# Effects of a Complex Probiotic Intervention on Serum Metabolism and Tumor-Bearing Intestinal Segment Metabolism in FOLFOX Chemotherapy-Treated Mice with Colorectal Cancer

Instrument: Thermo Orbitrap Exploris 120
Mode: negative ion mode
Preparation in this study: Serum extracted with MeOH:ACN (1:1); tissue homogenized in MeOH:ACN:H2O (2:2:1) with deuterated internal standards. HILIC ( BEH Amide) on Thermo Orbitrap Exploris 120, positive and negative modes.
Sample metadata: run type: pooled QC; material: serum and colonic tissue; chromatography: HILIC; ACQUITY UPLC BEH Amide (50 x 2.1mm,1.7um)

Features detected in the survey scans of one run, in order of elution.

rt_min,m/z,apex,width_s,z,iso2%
2.54,240.098,1.6e5,6,-,-
2.54,194.905,1.6e5,4,-,-
2.54,254.014,1.6e5,30,-,-
2.54,160.040,1.5e5,5,-,-
2.54,96.020,1.5e5,3,-,-
2.54,125.899,1.3e5,47,-,-
2.54,229.064,1.2e5,3,-,-
2.54,693.218,1.1e5,2,-,-
2.54,184.012,1.1e5,3,-,-
2.54,316.060,1.1e5,12,-,-
2.54,245.092,9.4e4,5,-,-
2.54,136.862,9.0e4,4,-,-
2.54,232.064,8.4e4,11,-,-
2.54,253.143,7.1e4,6,-,-
2.54,272.087,7.1e4,2,-,-
2.54,89.027,6.9e4,7,-,-
2.54,200.041,6.7e4,5,-,-
2.54,389.019,6.6e4,3,-,-
2.54,170.832,6.6e4,3,-,-
2.54,206.045,6.5e4,5,-,-
2.54,97.004,6.4e4,3,-,-
2.54,412.182,6.3e4,4,-,-
2.54,158.938,6.0e4,3,-,-
2.54,300.950,5.8e4,3,-,-
2.54,157.036,5.7e4,4,-,-
2.54,308.076,5.5e4,2,-,-
2.54,102.031,5.5e4,11,-,-
2.54,255.249,5.1e4,41,-,-
2.54,327.092,5.1e4,4,-,-
2.54,224.067,4.9e4,3,-,-
2.54,440.176,4.5e4,3,-,-
2.54,469.159,4.3e4,5,-,-
2.54,207.004,3.6e4,16,-,-
2.54,84.990,3.6e4,4,-,-
2.54,259.012,3.5e4,6,-,-
2.54,264.021,3.4e4,3,-,-
2.54,236.970,3.4e4,14,-,-
2.54,272.070,3.3e4,3,-,-
2.54,265.073,3.2e4,12,-,-
2.54,125.035,3.1e4,8,-,-
